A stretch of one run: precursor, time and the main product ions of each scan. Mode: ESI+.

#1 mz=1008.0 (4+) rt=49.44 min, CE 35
VERY STRONG, 70-100%: 897.1 951.1 1151.9. STRONG, 30-70%: 836.6 930.3 932.5 943.6 968.3 971.7 1045.7 1201.9 1240.6 1345.0. MEDIUM, 10-30%: 931.0 944.5 989.8 990.7 1068.2 1125.0 1125.8 1152.9 1202.9 1206.7 1234.6 1239.9 1314.8 1345.9 1413.6.

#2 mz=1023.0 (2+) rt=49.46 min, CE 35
VERY STRONG, 70-100%: 841.5 954.5 1117.6. STRONG, 30-70%: 681.3 928.5 1005.6 1006.2 1091.4 1204.6 1205.7 1245.7 1316.6 1607.7 1770.8. MEDIUM, 10-30%: 438.2 664.4 800.5 824.4 978.7 1004.6 1073.9 1246.7 1364.5 1365.3 1576.7 1608.6 1898.8 1900.0.

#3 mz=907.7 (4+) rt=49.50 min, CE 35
VERY STRONG, 70-100%: 949.7 950.4. STRONG, 30-70%: 780.5 1144.2 1200.8. MEDIUM, 10-30%: 779.9 781.4 800.9 833.9 836.5 844.8 850.3 857.5 889.6 943.6 1057.6 1111.5 1145.0 1250.2 1285.9. WEAK, 0-10%: 520.6 858.3 871.3 892.9 1040.6 1103.1 1128.6 1204.4.

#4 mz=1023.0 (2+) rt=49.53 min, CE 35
VERY STRONG, 70-100%: 841.3 1204.6. STRONG, 30-70%: 438.3 681.3 954.5 1005.9 1091.6 1117.6 1245.6 1316.6 1364.6 1607.7 1898.9. MEDIUM, 10-30%: 729.3 800.5 824.2 835.6 842.3 1005.1 1092.5 1205.5 1365.7 1429.7 1478.6 1608.8 1771.0 1772.0 1899.9.

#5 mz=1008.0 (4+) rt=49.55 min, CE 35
VERY STRONG, 70-100%: 897.3 1151.5. STRONG, 30-70%: 930.4 932.4 943.7 951.1 1068.4 1152.3 1163.6 1202.1 1206.7 1240.2 1240.9 1345.2. MEDIUM, 10-30%: 707.8 836.5 855.6 922.0 926.2 942.8 989.7 990.7 995.2 1045.8 1047.0 1106.5 1314.5 1316.7.

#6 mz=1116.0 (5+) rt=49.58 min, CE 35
VERY STRONG, 70-100%: 1103.3. STRONG, 30-70%: 1100.2. MEDIUM, 10-30%: 932.6 959.6 1045.7 1055.8 1086.7 1093.6 1094.6 1095.4 1098.1 1101.4 1104.2 1143.5 1171.5 1173.7 1196.8 1200.5 1201.6 1210.2 1224.4 1225.5 1227.6 1229.1 1253.5 1257.6 1285.5 1438.1.

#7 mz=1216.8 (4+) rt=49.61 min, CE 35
VERY STRONG, 70-100%: 1122.1 1188.9 1198.7 1276.3 1396.4 1403.8 1428.1. STRONG, 30-70%: 889.5 934.3 988.7 1053.7 1078.5 1106.8 1113.2 1115.7 1191.3 1192.9 1251.7 1261.5 1331.9 1366.4 1404.7 1434.2 1490.9 1510.9 1531.1 1605.9 1869.0.

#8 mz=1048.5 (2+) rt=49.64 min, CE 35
VERY STRONG, 70-100%: 966.5 1166.6 1295.6. STRONG, 30-70%: 801.3 930.4 1130.5 1408.8 1673.7 1836.8. MEDIUM, 10-30%: 423.3 494.3 688.3 736.5 865.7 967.7 1017.3 1079.6 1112.4 1167.8 1296.6 1410.0 1536.9 1602.9 1655.7 1667.9 1674.8 1818.8 1837.8.

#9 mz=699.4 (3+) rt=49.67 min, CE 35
VERY STRONG, 70-100%: 681.2 837.3. STRONG, 30-70%: 423.3 687.4 736.3 801.9 966.6. MEDIUM, 10-30%: 494.1 514.5 560.2 605.0 607.6 631.6 639.6 648.3 652.5 662.8 680.6 682.3 688.3 745.7 825.6 865.5 885.5 919.0 946.6 955.7 975.4.

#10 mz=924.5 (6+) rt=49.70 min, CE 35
VERY STRONG, 70-100%: 1053.5 1054.2. STRONG, 30-70%: 780.1 889.5 907.0 968.7 1055.0 1106.3 1110.1 1110.9 1138.9 1174.1 1174.8 1175.6 1197.0 1223.9 1224.5 1291.0 1298.5. MEDIUM, 10-30%: 714.8 780.7 890.4 912.5 946.4 996.8 1105.1 1113.8 1166.1.

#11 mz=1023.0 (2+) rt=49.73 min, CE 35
VERY STRONG, 70-100%: 841.4 954.5 1204.8 1607.9. STRONG, 30-70%: 438.4 681.4 1005.8 1091.6 1117.5 1245.6 1316.7 1364.6 1770.9 1898.8 1899.8. MEDIUM, 10-30%: 567.3 729.5 800.5 824.5 842.4 928.8 981.3 1205.8 1246.6 1317.7 1576.7 1608.8 1771.7.

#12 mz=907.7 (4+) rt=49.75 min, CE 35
VERY STRONG, 70-100%: 950.2. STRONG, 30-70%: 780.4. MEDIUM, 10-30%: 834.0 857.7 1128.5 1144.2 1200.5 1201.2 1250.2 1250.8. WEAK, 0-10%: 712.0 781.5 800.8 838.8 850.3 871.6 943.4 951.4 994.8 1040.6 1046.8 1057.6 1094.7 1111.4 1144.9 1275.2 1343.0 1425.1.

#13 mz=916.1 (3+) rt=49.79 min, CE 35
VERY STRONG, 70-100%: 1286.6. STRONG, 30-70%: 1230.3 1287.3. MEDIUM, 10-30%: 416.3 544.4 1102.3 1166.2. WEAK, 0-10%: 657.5 664.3 717.0 785.5 787.0 852.5 878.2 879.4 897.6 992.5 1043.6 1120.5 1140.3 1156.8 1191.6 1278.0 1319.6 1339.7 1432.6 1590.6 1703.9.

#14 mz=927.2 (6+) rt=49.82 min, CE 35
VERY STRONG, 70-100%: 904.0 1201.3. STRONG, 30-70%: 758.5 780.2 858.6 882.1 900.3 968.5 973.0 1008.9 1110.7 1138.5 1144.3 1157.8 1296.8. MEDIUM, 10-30%: 762.2 854.0 896.5 911.1 957.8 990.8 1001.2 1033.5 1062.1 1129.6 1179.5 1182.0 1196.9.

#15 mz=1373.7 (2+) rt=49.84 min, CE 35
VERY STRONG, 70-100%: 1314.7. STRONG, 30-70%: 992.7 1043.6 1156.7 1227.8 1427.9 1555.9 1626.9 1755.0 1832.9 1868.2. MEDIUM, 10-30%: 785.6 914.8 974.6 1045.0 1163.1 1315.8 1319.5 1349.7 1356.1 1415.6 1432.7 1519.7 1557.0 1590.8 1627.8 1703.8 1756.0.

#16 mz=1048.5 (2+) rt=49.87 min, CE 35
VERY STRONG, 70-100%: 966.5 1166.6 1295.7. STRONG, 30-70%: 423.3 801.4 865.6 930.6 1017.5 1030.9 1079.6 1167.8 1296.7 1408.8 1673.7 1836.6. MEDIUM, 10-30%: 494.4 967.5 1112.3 1130.5 1231.8 1277.6 1409.8 1489.6 1536.9 1602.6 1674.9 1819.1 1837.6.

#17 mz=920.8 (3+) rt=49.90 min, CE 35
VERY STRONG, 70-100%: 1294.0. MEDIUM, 10-30%: 544.3 900.3 1109.3 1173.2 1237.1 1237.8 1294.9. WEAK, 0-10%: 703.4 774.5 780.4 870.7 891.1 893.4 901.2 902.6 903.2 907.1 909.1 960.6 985.4 986.3 1031.7 1115.5 1180.1 1211.6 1285.0 1447.0.

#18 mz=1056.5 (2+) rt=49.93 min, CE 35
VERY STRONG, 70-100%: 1166.7 1295.7. STRONG, 30-70%: 817.3 946.4 966.6 1296.9 1408.7. MEDIUM, 10-30%: 423.3 494.3 607.4 736.6 865.4 963.7 967.6 1038.8 1128.5 1146.5 1167.6 1277.6 1409.7 1536.8 1618.7 1671.8 1684.0 1689.7 1690.7 1852.9 1853.9.

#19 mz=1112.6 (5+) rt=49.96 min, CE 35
VERY STRONG, 70-100%: 959.2 1225.3. STRONG, 30-70%: 932.4 1053.3 1171.6 1196.2 1201.5 1202.1 1220.5 1224.7 1253.5 1282.0 1343.5 1437.6 1438.4. MEDIUM, 10-30%: 836.9 951.4 952.5 953.5 1045.7 1046.7 1054.1 1192.6 1251.3 1258.6 1259.5 1266.3 1334.8.

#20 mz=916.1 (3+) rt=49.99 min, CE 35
VERY STRONG, 70-100%: 1286.9. MEDIUM, 10-30%: 544.4 1102.3 1230.3. WEAK, 0-10%: 288.2 416.4 657.5 664.3 780.4 785.5 786.5 897.5 898.6 899.5 960.7 961.5 992.4 1027.6 1045.5 1166.0 1191.7 1211.6 1217.0 1278.4 1286.3 1287.7 1432.7 1433.8.

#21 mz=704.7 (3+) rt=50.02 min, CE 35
VERY STRONG, 70-100%: 685.8 845.4. STRONG, 30-70%: 423.4 686.9 692.6 736.4 810.0 844.8 926.8. MEDIUM, 10-30%: 494.2 573.1 590.1 615.5 624.4 648.8 657.9 679.6 681.7 683.9 695.3 744.1 753.5 773.8 817.5 865.7 946.6 983.4 1146.6.

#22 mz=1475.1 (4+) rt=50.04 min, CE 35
VERY STRONG, 70-100%: 1402.4 1650.6. STRONG, 30-70%: 1299.2 1439.5 1585.0 1698.8 1772.3 1913.6. MEDIUM, 10-30%: 1052.4 1217.7 1264.1 1277.5 1329.8 1362.0 1403.5 1414.8 1456.8 1457.8 1461.3 1483.7 1529.1 1580.2 1588.8 1594.8 1602.9 1651.6 1771.6 1948.2.

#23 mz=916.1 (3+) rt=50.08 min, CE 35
VERY STRONG, 70-100%: 1286.6 1287.2. STRONG, 30-70%: 1102.3. MEDIUM, 10-30%: 416.3 544.4 780.3 897.7 961.4 1166.3 1230.1 1230.9 1432.6. WEAK, 0-10%: 785.6 786.9 879.5 898.5 899.4 960.5 992.5 1042.3 1043.3 1111.2 1120.7 1160.5 1211.5 1278.0 1288.3 1440.6.

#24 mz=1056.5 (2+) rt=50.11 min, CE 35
VERY STRONG, 70-100%: 1295.6. STRONG, 30-70%: 817.5 966.5 1166.7 1408.7. MEDIUM, 10-30%: 423.2 494.4 607.4 736.5 865.6 946.5 1015.5 1038.0 1079.7 1128.6 1146.4 1277.6 1505.6 1536.8 1618.6 1671.6 1683.9 1689.7 1852.7. WEAK, 0-10%: 704.4 845.5 963.6 983.7.

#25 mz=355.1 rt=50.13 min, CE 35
VERY STRONG, 70-100%: 267.0. MEDIUM, 10-30%: 285.0. WEAK, 0-10%: 269.1 336.4 337.1 339.1.

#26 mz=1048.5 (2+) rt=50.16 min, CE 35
VERY STRONG, 70-100%: 1166.6. STRONG, 30-70%: 930.4 966.6 1295.7 1296.7 1408.7 1536.9 1673.8. MEDIUM, 10-30%: 423.3 801.4 865.5 926.7 970.7 1017.7 1019.4 1029.5 1031.1 1112.4 1113.5 1152.3 1167.8 1209.9 1231.5 1264.5 1409.8 1602.8 1818.6 1836.9.

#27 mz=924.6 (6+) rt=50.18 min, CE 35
VERY STRONG, 70-100%: 780.3 1197.1. STRONG, 30-70%: 758.4 854.4 900.5 906.5 907.5 964.2 968.6 1008.8 1030.5 1107.0 1110.2 1132.7 1138.4 1139.1 1175.2 1176.2 1192.6 1290.8. MEDIUM, 10-30%: 714.8 762.1 996.7 1009.9 1045.9 1054.1 1058.8 1111.1.

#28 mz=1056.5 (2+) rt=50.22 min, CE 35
VERY STRONG, 70-100%: 1166.6 1295.7. STRONG, 30-70%: 946.4 966.6 1296.7 1408.8. MEDIUM, 10-30%: 423.4 494.3 704.3 736.4 799.5 817.3 845.5 865.5 967.7 1024.9 1079.7 1128.5 1146.4 1167.7 1409.9 1536.8 1618.7 1671.7 1689.6 1690.7 1852.8 1853.9.

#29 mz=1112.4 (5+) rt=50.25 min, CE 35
VERY STRONG, 70-100%: 1225.3. STRONG, 30-70%: 1045.7 1053.2 1171.6 1196.3 1201.8 1437.7. MEDIUM, 10-30%: 932.5 951.4 953.5 958.7 959.5 991.4 1065.3 1090.6 1143.5 1167.3 1220.7 1224.5 1251.6 1253.1 1253.8 1259.1 1282.3 1297.1 1332.4 1344.0 1438.5.

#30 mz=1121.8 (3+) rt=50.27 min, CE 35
VERY STRONG, 70-100%: 650.4 1357.6. STRONG, 30-70%: 1104.8 1358.2. MEDIUM, 10-30%: 651.5 729.2 871.1 877.3 927.4 1045.6 1103.2 1109.7 1301.7 1349.0 1652.8 1669.7. WEAK, 0-10%: 835.1 835.8 861.5 1008.6 1083.8 1088.1 1100.1 1106.1 1228.7 1252.6 1510.8 1570.9.

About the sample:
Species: Homo sapiens
MS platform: Thermo LTQ XL
Study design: In-gel proteomic characterization of pooled exercise-induced sweat to deepen coverage of the sweat protein content. Pooled sweat was separated on two SDS-PAGE gels with different loading (peptide-based vs protein-based), and gel slices were analysed.
Run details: material: sweat; treatment: exercise on treadmill; method: gel loaded with 2ug_Protein; fraction: gel slice D; chromatography: Reversed phase; Easy-Spray PepMap 50µm x 150µm, 100Å, 2µm
Dataset: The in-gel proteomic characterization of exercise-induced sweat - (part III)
